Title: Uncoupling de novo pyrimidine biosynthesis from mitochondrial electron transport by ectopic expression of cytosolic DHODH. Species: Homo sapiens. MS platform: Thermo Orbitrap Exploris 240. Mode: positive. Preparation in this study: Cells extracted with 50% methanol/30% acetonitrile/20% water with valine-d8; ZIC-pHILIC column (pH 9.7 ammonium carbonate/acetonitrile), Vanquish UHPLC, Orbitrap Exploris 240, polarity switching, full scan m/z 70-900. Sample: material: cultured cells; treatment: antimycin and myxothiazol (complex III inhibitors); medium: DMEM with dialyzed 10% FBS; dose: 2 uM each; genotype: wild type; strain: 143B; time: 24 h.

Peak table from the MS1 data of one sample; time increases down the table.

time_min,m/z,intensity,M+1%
14.68,820.733,3.2e5,-
14.68,226.927,2.7e5,-
14.68,570.783,2.5e5,-
14.68,578.834,2.3e5,-
14.68,516.834,2.0e5,-
14.68,734.776,1.9e5,-
14.70,732.804,1.4e6,-
14.70,608.778,1.4e6,-
14.70,652.767,1.2e6,-
14.70,816.786,1.1e6,-
14.70,128.951,6.8e5,-
14.70,736.749,6.4e5,-
14.70,838.768,6.4e5,-
14.70,626.840,6.3e5,-
14.70,712.795,4.5e5,-
14.70,701.804,4.3e5,-
14.70,827.777,4.1e5,-
14.70,796.777,4.0e5,-
14.70,714.742,3.3e5,-
14.70,659.813,3.2e5,-
14.70,639.804,2.8e5,-
14.70,569.815,2.7e5,-
14.70,758.731,2.7e5,-
14.70,681.795,2.6e5,-
14.70,616.790,2.0e5,-
14.70,610.777,1.9e5,-
14.70,544.856,1.7e5,-
14.71,330.877,1.2e6,-
14.71,374.867,1.1e6,-
14.71,436.841,1.0e6,-
14.71,832.760,4.3e5,-
14.71,785.786,3.9e5,-
14.71,597.812,3.6e5,-
14.71,854.742,2.6e5,-
14.71,689.781,2.5e5,-
14.71,617.821,2.2e5,-
14.71,504.837,2.1e5,-
14.71,767.755,1.7e5,-
14.71,563.808,1.6e5,-
14.71,792.742,1.6e5,-
14.71,599.788,1.3e5,-
14.73,312.892,1.3e6,-
14.73,186.918,1.3e6,-
14.73,624.777,1.0e6,-
14.73,602.795,1.0e6,-
14.73,664.796,9.8e5,-
14.73,562.777,9.0e5,-
14.73,646.759,7.0e5,-
14.73,708.760,6.9e5,-
14.73,770.760,6.5e5,-
14.73,748.778,6.4e5,-
14.73,624.752,5.6e5,-
14.73,668.741,5.0e5,-
14.73,730.742,4.5e5,-
14.73,690.723,3.8e5,-
14.73,144.924,3.0e5,-
14.73,814.724,2.6e5,-
14.73,717.775,2.4e5,-
14.73,752.724,2.4e5,-
14.73,138.919,2.2e5,-
14.73,836.707,1.7e5,-
14.73,697.767,1.7e5,-
14.73,374.892,1.7e5,-
14.73,186.924,1.6e5,-
14.73,626.776,1.4e5,-
14.73,228.007,1.3e5,-
14.74,580.813,1.2e6,-
14.74,540.795,1.1e6,-
14.74,686.778,1.1e6,-
14.74,414.820,6.7e5,-
14.74,662.733,4.1e5,-
14.74,706.697,2.9e5,-
14.74,228.910,2.5e5,-
14.74,786.734,2.4e5,-
14.74,458.875,2.3e5,-
14.74,270.900,2.3e5,-
14.74,730.717,2.2e5,-
14.74,342.848,2.1e5,-
14.74,226.911,2.0e5,-
14.74,520.811,2.0e5,-
14.74,498.829,1.9e5,-
14.74,725.763,1.8e5,-
14.74,604.794,1.7e5,-
14.74,414.847,1.4e5,-
14.74,62.723,1.2e5,-
14.76,558.831,1.4e6,-
14.76,496.831,1.3e6,-
14.76,600.733,7.0e5,-
14.76,412.848,6.5e5,-
14.76,171.113,5.7e5,-
14.76,240.886,5.6e5,-
14.76,556.769,5.3e5,-
14.76,764.753,4.2e5,-
14.76,452.815,3.5e5,-
14.76,302.855,2.9e5,-
14.76,724.733,2.8e5,-
14.76,436.828,2.7e5,-
14.76,746.716,2.7e5,-
14.76,560.829,2.2e5,-
14.76,848.734,2.1e5,-
14.76,542.793,2.0e5,-
14.76,640.725,1.9e5,-
14.76,185.923,1.9e5,-
14.76,122.946,1.6e5,-
14.76,705.755,1.4e5,-
14.76,870.716,1.3e5,-
14.76,722.671,1.2e5,-
14.76,664.731,1.2e5,-
14.76,649.769,1.2e5,-
14.76,270.862,1.1e5,-
14.76,808.716,1.0e5,-
14.76,468.789,9.2e4,-
14.78,202.892,1.2e6,-
14.78,472.786,1.1e6,-
14.78,178.873,8.7e5,-
14.78,534.787,8.6e5,-
14.78,284.876,8.0e5,-
14.78,596.787,7.6e5,-
14.78,534.761,7.3e5,-
14.78,512.805,7.1e5,-
14.78,328.866,6.8e5,-
14.78,618.769,6.6e5,-
14.78,702.752,6.4e5,-
14.78,680.770,6.1e5,-
14.78,496.766,4.5e5,-
14.78,176.971,4.5e5,-
14.78,640.751,4.5e5,-
14.78,346.851,3.6e5,-
14.78,616.707,3.4e5,-
14.78,684.716,2.7e5,-
14.78,678.707,2.5e5,-
14.78,656.725,2.3e5,-
14.78,164.898,1.8e5,-
14.78,598.785,1.7e5,-
14.78,614.759,1.5e5,-
14.78,474.849,1.4e5,-
14.78,536.785,1.3e5,-
14.78,620.768,1.3e5,-
14.78,286.874,1.3e5,-
14.78,244.884,1.3e5,-
14.78,242.885,1.2e5,-
14.78,741.739,1.0e5,-
14.78,364.855,1.0e5,-
14.78,766.751,8.6e4,-
14.78,658.723,7.8e4,-
14.79,510.742,7.9e5,-
14.79,444.770,7.4e5,-
14.79,574.805,7.2e5,-
14.79,390.802,5.7e5,-
14.79,578.751,5.0e5,-
14.79,488.760,4.9e5,-
14.79,430.794,4.3e5,-
14.79,550.735,3.6e5,-
14.79,634.743,3.3e5,-
14.79,780.726,2.5e5,-
14.79,512.740,2.4e5,-
14.79,594.725,2.4e5,-
14.79,536.759,2.3e5,-
14.79,406.776,2.1e5,-
14.79,446.769,2.1e5,-
14.79,802.708,1.7e5,-
14.79,318.829,1.7e5,-
14.79,490.758,1.6e5,-
14.79,286.836,1.6e5,-
14.79,740.708,1.5e5,-
14.79,260.858,1.3e5,-
14.79,610.699,1.2e5,-
14.79,530.777,1.1e5,-
14.79,698.742,1.0e5,-
14.81,450.804,1.1e6,-
14.81,404.778,8.3e5,-
14.81,80.954,8.0e5,-
14.81,428.822,4.7e5,-
14.81,280.873,4.7e5,-
14.81,218.866,4.6e5,-
14.81,612.761,4.0e5,-
14.81,590.779,3.2e5,-
14.81,718.726,3.1e5,-
14.81,696.744,2.9e5,-
14.81,144.931,2.3e5,-
14.81,452.803,2.2e5,-
14.81,526.716,2.2e5,-
14.81,444.796,2.0e5,-
14.81,658.788,1.8e5,-
14.81,576.803,1.6e5,-
14.81,460.744,1.6e5,-
14.81,330.864,1.5e5,-
14.81,672.699,1.4e5,-
14.81,250.901,1.3e5,-
14.81,650.717,1.2e5,-
14.81,694.681,1.2e5,-
14.81,632.680,1.2e5,-
14.81,818.682,1.1e5,-
14.81,240.144,1.1e5,-
14.81,346.838,1.1e5,-
14.81,528.714,1.1e5,-
14.81,778.664,1.0e5,-
14.81,618.705,9.7e4,-
14.81,707.733,9.0e4,-
14.81,446.795,8.3e4,-
